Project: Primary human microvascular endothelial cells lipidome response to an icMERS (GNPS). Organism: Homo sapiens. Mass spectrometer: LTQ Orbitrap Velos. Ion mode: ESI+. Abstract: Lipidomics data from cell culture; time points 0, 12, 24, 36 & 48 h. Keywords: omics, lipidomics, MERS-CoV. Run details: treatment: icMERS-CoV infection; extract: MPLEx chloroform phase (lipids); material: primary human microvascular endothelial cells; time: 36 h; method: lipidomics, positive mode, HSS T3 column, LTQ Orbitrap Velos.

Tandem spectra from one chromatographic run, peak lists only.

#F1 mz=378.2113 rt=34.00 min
83.0037 : 0.046
139.0577 : 0.078
142.1491 : 0.062
151.1994 : 0.097
157.1545 : 0.042
171.1455 : 0.043
181.2149 : 0.059
191.2139 : 0.089
208.2288 : 0.045
222.9593 : 0.051
240.2455 : 0.042
248.2227 : 0.096
264.3260 : 0.050
274.2524 : 0.049
290.2888 : 0.066
302.3477 : 0.072
306.3320 : 0.062
318.3026 : 0.073
322.2814 : 0.257
336.4077 : 0.106
343.3444 : 0.074
350.2756 : 0.121
360.3741 : 1.000
361.4261 : 0.215

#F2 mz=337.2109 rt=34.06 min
113.1199 : 0.041
123.0692 : 0.138
137.1129 : 0.112
139.1810 : 0.055
151.1224 : 0.216
165.1687 : 0.070
179.2324 : 0.071
193.2251 : 0.142
197.2315 : 0.041
225.2544 : 0.051
235.2350 : 0.120
263.2371 : 0.047
267.1837 : 0.041
277.3319 : 0.045
281.2378 : 0.075
301.3429 : 0.151
302.2780 : 0.085
319.3000 : 1.000
320.2952 : 0.217

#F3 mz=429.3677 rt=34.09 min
109.0403 : 0.064
123.1607 : 0.046
177.1337 : 0.052
181.0952 : 0.107
191.1357 : 0.049
205.1509 : 0.044
215.1819 : 0.041
217.1690 : 0.078
219.1669 : 0.050
247.1907 : 0.051
275.2516 : 0.063
287.1620 : 0.068
297.1791 : 0.050
300.2800 : 0.047
303.2169 : 0.192
311.3509 : 0.040
317.1414 : 0.137
319.1167 : 0.053
328.2317 : 0.060
331.2874 : 0.058
341.0554 : 0.303
342.1642 : 0.045
343.3475 : 0.166
345.3626 : 0.046
359.1367 : 0.139
366.3618 : 0.046
371.3933 : 0.078
373.2997 : 1.000
374.2619 : 0.096
384.3423 : 0.083
393.3418 : 0.063
401.3108 : 0.050
410.7439 : 0.134
411.5064 : 0.836
412.4485 : 0.331

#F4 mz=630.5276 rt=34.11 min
431.3793 : 0.132
432.3923 : 0.056
475.5079 : 0.077
476.4821 : 0.094
487.4613 : 0.045
517.5118 : 0.612
518.4236 : 1.000
543.5422 : 0.083
544.5114 : 0.052

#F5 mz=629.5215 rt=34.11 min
363.2744 : 0.018
431.3369 : 0.226
461.3352 : 0.032
475.4000 : 0.076
487.3997 : 0.030
517.3976 : 0.416
543.4619 : 0.089
614.4989 : 0.019
629.5233 : 1.000

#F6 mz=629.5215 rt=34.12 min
431.3980 : 0.195
461.3641 : 0.050
487.4326 : 0.082
517.4626 : 1.000
518.4355 : 0.063
543.5335 : 0.152

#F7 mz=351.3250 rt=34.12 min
95.0853 : 0.614
97.1010 : 0.370
109.1011 : 0.744
111.1167 : 0.328
113.0596 : 0.350
123.0807 : 0.138
123.1168 : 0.828
135.1170 : 0.119
137.0962 : 0.187
137.1326 : 1.000
141.0910 : 0.334
151.1116 : 0.171
151.1482 : 0.434
155.1069 : 0.155
163.1485 : 0.119
165.1273 : 0.313
165.1641 : 0.312
179.1431 : 0.285
179.1796 : 0.278
183.1380 : 0.911
193.1587 : 0.200
193.1952 : 0.121
197.1539 : 0.176
207.1745 : 0.294
207.2109 : 0.126
221.1901 : 0.184
221.2264 : 0.123
225.1850 : 0.131
235.2059 : 0.137
249.2216 : 0.220
263.2370 : 0.125
267.2321 : 0.122
305.3206 : 0.119
315.3045 : 0.180
333.3152 : 0.638
351.3219 : 0.646

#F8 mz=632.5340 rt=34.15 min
476.4092 : 0.145
477.4329 : 0.145
518.4579 : 0.250
519.4259 : 1.000
520.3900 : 0.404
632.5403 : 0.123

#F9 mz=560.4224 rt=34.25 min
234.1149 : 0.056
250.1341 : 0.124
287.2155 : 0.040
308.3563 : 0.040
346.2975 : 0.058
351.4271 : 0.067
391.3451 : 0.044
417.2585 : 0.041
420.2046 : 0.074
441.4093 : 0.054
444.2610 : 0.044
447.3930 : 0.052
448.5295 : 0.087
457.3173 : 0.044
472.3469 : 0.056
473.4230 : 0.491
475.5096 : 0.117
476.4523 : 0.120
483.2962 : 0.040
486.3119 : 0.046
497.5262 : 0.056
498.4366 : 0.087
500.4660 : 0.097
502.5678 : 0.153
503.3189 : 0.076
504.3445 : 0.236
514.5626 : 0.124
515.5356 : 0.145
516.5415 : 0.064
524.9929 : 0.085
525.8198 : 0.051
528.5007 : 0.062
541.5278 : 0.244
542.4611 : 1.000
543.3816 : 0.441

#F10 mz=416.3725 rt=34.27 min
109.1001 : 0.714
113.0605 : 0.562
127.1119 : 0.606
129.0549 : 0.822
135.0815 : 0.742
191.1449 : 0.787
246.9712 : 0.478
277.2159 : 0.544
292.1361 : 0.508
361.1551 : 0.667
396.4178 : 0.558
398.3458 : 1.000

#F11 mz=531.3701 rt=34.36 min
419.2857 : 0.057
457.5105 : 0.077
475.3430 : 1.000
486.4888 : 0.051
489.3805 : 0.059
512.5095 : 0.088
513.4630 : 0.657
514.3563 : 0.055

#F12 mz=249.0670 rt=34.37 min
83.0802 : 0.051
95.1310 : 0.069
109.1497 : 0.200
135.0965 : 0.076
137.1710 : 0.263
149.0643 : 0.283
165.2119 : 0.096
175.1603 : 0.127
176.1906 : 0.046
177.1827 : 0.079
179.2115 : 0.229
189.1223 : 0.095
191.2012 : 0.100
203.1953 : 0.183
205.2541 : 0.051
221.1861 : 0.081
231.1386 : 1.000

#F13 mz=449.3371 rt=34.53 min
109.1275 : 0.047
151.1517 : 0.050
165.1711 : 0.053
289.2838 : 0.043
389.4309 : 0.065
391.3439 : 0.078
403.4930 : 0.047
413.4616 : 0.101
419.4913 : 0.130
430.4387 : 0.041
431.3888 : 1.000
432.3719 : 0.054

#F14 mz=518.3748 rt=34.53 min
361.1929 : 0.644
417.2554 : 1.000
432.3394 : 0.052
473.3175 : 0.495

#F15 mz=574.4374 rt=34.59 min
226.9875 : 0.060
255.1862 : 0.086
293.1317 : 0.059
306.3415 : 0.054
384.8358 : 0.045
445.3241 : 0.043
460.8083 : 0.050
461.4529 : 0.150
462.3737 : 0.119
472.7496 : 0.053
473.3828 : 0.156
475.3307 : 0.049
498.4618 : 0.045
501.3914 : 0.049
511.5048 : 0.079
514.3760 : 0.058
515.4993 : 0.238
516.3738 : 0.389
517.3758 : 0.150
518.3427 : 0.090
529.3146 : 0.457
530.4897 : 0.065
538.4197 : 0.096
539.4022 : 0.103
542.5357 : 0.091
543.9725 : 0.041
546.8772 : 0.043
555.5242 : 0.209
556.4474 : 1.000
557.4229 : 0.267
558.3807 : 0.054
566.0441 : 0.095

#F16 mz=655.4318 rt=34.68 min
529.4575 : 0.082
543.4271 : 0.496
563.4977 : 0.045
567.6135 : 0.056
581.3207 : 0.106
595.4330 : 0.087
597.5082 : 0.165
599.4495 : 0.204
619.5389 : 0.044
636.7375 : 0.064
637.5986 : 0.491
638.3224 : 1.000

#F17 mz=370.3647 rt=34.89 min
296.3620 : 0.043
314.2086 : 0.074
323.3997 : 0.050
325.3681 : 0.043
334.3539 : 0.084
335.3200 : 0.124
352.3800 : 1.000
353.4067 : 0.088

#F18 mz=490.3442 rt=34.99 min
329.1642 : 0.060
376.9979 : 0.088
378.2671 : 0.163
432.5175 : 0.057
433.4465 : 0.225
434.2510 : 0.795
446.4920 : 0.044
454.4612 : 0.070
455.3069 : 0.136
471.4756 : 0.064
472.4610 : 0.689
473.4263 : 1.000
474.4408 : 0.067

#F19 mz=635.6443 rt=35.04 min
467.1978 : 0.116
523.2610 : 1.000
579.3225 : 0.547

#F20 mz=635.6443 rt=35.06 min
338.3449 : 1.000
523.3840 : 0.048
575.4692 : 0.043
579.3817 : 0.415
580.4401 : 0.072
617.6495 : 0.123
618.5818 : 0.058

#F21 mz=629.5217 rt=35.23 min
363.2742 : 0.021
431.3368 : 0.219
461.3355 : 0.030
475.3999 : 0.074
487.4001 : 0.031
517.3975 : 0.422
543.4616 : 0.087
614.4998 : 0.018
629.5231 : 1.000

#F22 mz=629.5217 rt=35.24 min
431.3737 : 0.198
461.3349 : 0.051
487.4465 : 0.084
517.4164 : 1.000
543.5007 : 0.149

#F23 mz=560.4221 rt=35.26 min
321.2775 : 0.043
407.3730 : 0.041
441.3899 : 0.058
448.3451 : 0.050
460.3767 : 0.050
473.3676 : 0.925
474.2002 : 0.089
475.4526 : 0.045
476.5250 : 0.109
499.4340 : 0.042
501.5337 : 0.044
502.4377 : 0.116
503.3989 : 0.243
504.3548 : 0.250
513.5289 : 0.042
514.3887 : 0.069
515.3610 : 0.125
516.5486 : 0.041
524.6363 : 0.055
525.4068 : 0.074
541.6067 : 0.238
542.5858 : 1.000
543.4921 : 0.448
551.8369 : 0.072

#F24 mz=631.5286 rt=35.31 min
431.3363 : 0.010
432.3401 : 0.027
433.3438 : 0.015
475.4005 : 0.006
476.4042 : 0.019
477.4077 : 0.007
517.3976 : 0.019
518.4012 : 0.103
519.4043 : 0.090
544.4673 : 0.017
545.4686 : 0.014
631.5308 : 1.000

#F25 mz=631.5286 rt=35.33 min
431.3318 : 0.076
432.3331 : 0.165
433.3304 : 0.073
462.3234 : 0.040
476.4070 : 0.071
488.3949 : 0.057
517.5479 : 0.249
518.4401 : 1.000
519.3755 : 0.620
544.4674 : 0.127
545.4436 : 0.079

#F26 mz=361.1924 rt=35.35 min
305.1355 : 0.643
306.1490 : 1.000
345.1889 : 0.044

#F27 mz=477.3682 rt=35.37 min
109.0907 : 0.103
123.1089 : 0.069
151.1249 : 0.172
179.1912 : 0.042
364.2926 : 0.046
421.4187 : 0.104
441.4609 : 0.089
458.5629 : 0.059
459.4564 : 1.000
460.4892 : 0.085

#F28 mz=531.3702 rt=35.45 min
93.9117 : 0.215
203.1409 : 0.260
222.1419 : 0.297
281.8347 : 0.259
401.2219 : 0.586
449.2348 : 0.324
457.2855 : 1.000
525.4367 : 0.293

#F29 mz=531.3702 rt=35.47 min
269.0776 : 0.066
310.2677 : 0.043
325.2200 : 0.046
457.3587 : 0.075
461.4477 : 0.040
473.3093 : 0.078
474.3593 : 0.078
475.2787 : 0.466
486.3860 : 0.106
512.5037 : 0.072
513.4340 : 1.000
514.5436 : 0.121

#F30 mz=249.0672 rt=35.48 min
95.0893 : 0.087
123.1527 : 0.199
127.0971 : 0.050
132.1447 : 0.104
137.1472 : 0.196
149.0727 : 0.196
151.1875 : 0.175
156.9915 : 0.043
161.2093 : 0.089
175.2111 : 0.134
179.1971 : 0.210
189.1187 : 0.253
204.8976 : 0.064
207.2141 : 0.125
213.2024 : 0.057
231.2107 : 1.000
232.1985 : 0.052

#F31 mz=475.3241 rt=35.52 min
362.2436 : 0.072
363.2462 : 0.106
417.3834 : 0.080
418.3625 : 0.561
419.2834 : 1.000
457.4518 : 0.047

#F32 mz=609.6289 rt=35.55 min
97.1038 : 0.088
235.0206 : 0.087
298.3115 : 0.158
309.2757 : 0.078
312.3255 : 1.000
355.0713 : 0.174
439.2022 : 0.293
479.2337 : 0.363
479.7285 : 0.101
495.2640 : 0.130
497.2430 : 0.382
535.2953 : 0.401
553.3062 : 0.856
554.3159 : 0.089
556.6579 : 0.089
574.9189 : 0.091
591.3553 : 0.217

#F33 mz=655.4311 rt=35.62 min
171.1504 : 0.080
184.1058 : 0.124
237.1513 : 0.114
297.3598 : 0.179
300.2143 : 0.077
301.2498 : 0.108
309.3582 : 0.140
329.3434 : 0.093
341.4016 : 0.201
371.3684 : 0.154
464.4117 : 0.106
475.5215 : 0.074
485.4734 : 0.085
502.4832 : 0.105
525.3911 : 0.092
527.4986 : 0.122
529.5787 : 0.141
543.4568 : 1.000
553.3967 : 0.104
563.7128 : 0.084
567.5754 : 0.076
579.5410 : 0.083
581.6198 : 0.092
594.7751 : 0.091
595.6871 : 0.238
597.5886 : 0.240
599.3586 : 0.782
609.6485 : 0.120
619.5874 : 0.181
623.8342 : 0.088
625.7730 : 0.122
635.7658 : 0.134
636.6486 : 0.082
637.5291 : 0.935
638.4485 : 0.569
644.2464 : 0.084

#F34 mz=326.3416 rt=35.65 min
111.1054 : 0.049
183.2347 : 0.041
240.2744 : 0.043
256.3120 : 0.277
284.3090 : 0.391
298.3494 : 0.316
299.3296 : 0.044
308.3044 : 1.000
309.2784 : 0.358

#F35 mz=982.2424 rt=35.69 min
339.9590 : 0.111
608.2180 : 1.000
626.2189 : 0.396
965.3181 : 0.043

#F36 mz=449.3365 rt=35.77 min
123.1239 : 0.097
151.1176 : 0.068
375.3985 : 0.053
389.3669 : 0.091
391.3702 : 0.107
393.2354 : 0.049
413.3925 : 0.095
419.4605 : 0.149
431.4025 : 1.000
432.4340 : 0.068

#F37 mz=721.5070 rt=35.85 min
184.0280 : 0.197
361.6863 : 0.061
364.2870 : 0.107
376.3479 : 0.118
379.2508 : 0.100
380.1648 : 0.072
416.2789 : 0.075
424.3195 : 0.069
464.3879 : 0.061
465.3007 : 0.077
481.5078 : 0.065
489.4786 : 0.070
501.3163 : 0.095
507.4247 : 0.081
529.4242 : 0.066
545.5332 : 0.063
563.5836 : 0.076
589.6411 : 0.091
601.5714 : 0.090
623.5358 : 0.075
633.7737 : 0.071
643.5607 : 0.069
645.6429 : 0.091
647.6468 : 0.199
661.6802 : 0.212
662.8961 : 0.158
663.6347 : 0.394
665.2881 : 0.339
678.6575 : 0.060
685.6122 : 0.118
686.6877 : 0.114
689.5014 : 0.107
701.2822 : 0.159
702.6130 : 0.178
703.6442 : 1.000
704.4798 : 0.257

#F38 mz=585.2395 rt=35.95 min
211.1138 : 0.294
339.9638 : 0.176
419.1653 : 0.056
441.2667 : 0.067
442.2748 : 0.043
475.2737 : 0.063
529.3291 : 0.078
566.4780 : 0.126
567.6453 : 0.593
568.2625 : 1.000

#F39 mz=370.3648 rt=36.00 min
95.0852 : 0.053
97.1010 : 0.050
109.1010 : 0.041
310.3475 : 0.049
314.1877 : 0.094
314.3421 : 0.163
324.3264 : 1.000
325.3295 : 0.357
340.3574 : 0.105
352.3578 : 0.613
370.3616 : 0.127

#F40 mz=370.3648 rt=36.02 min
310.3881 : 0.042
314.3289 : 0.329
324.3983 : 0.071
325.3613 : 0.046
334.3520 : 0.044
335.3525 : 0.139
352.3776 : 1.000
353.4364 : 0.097
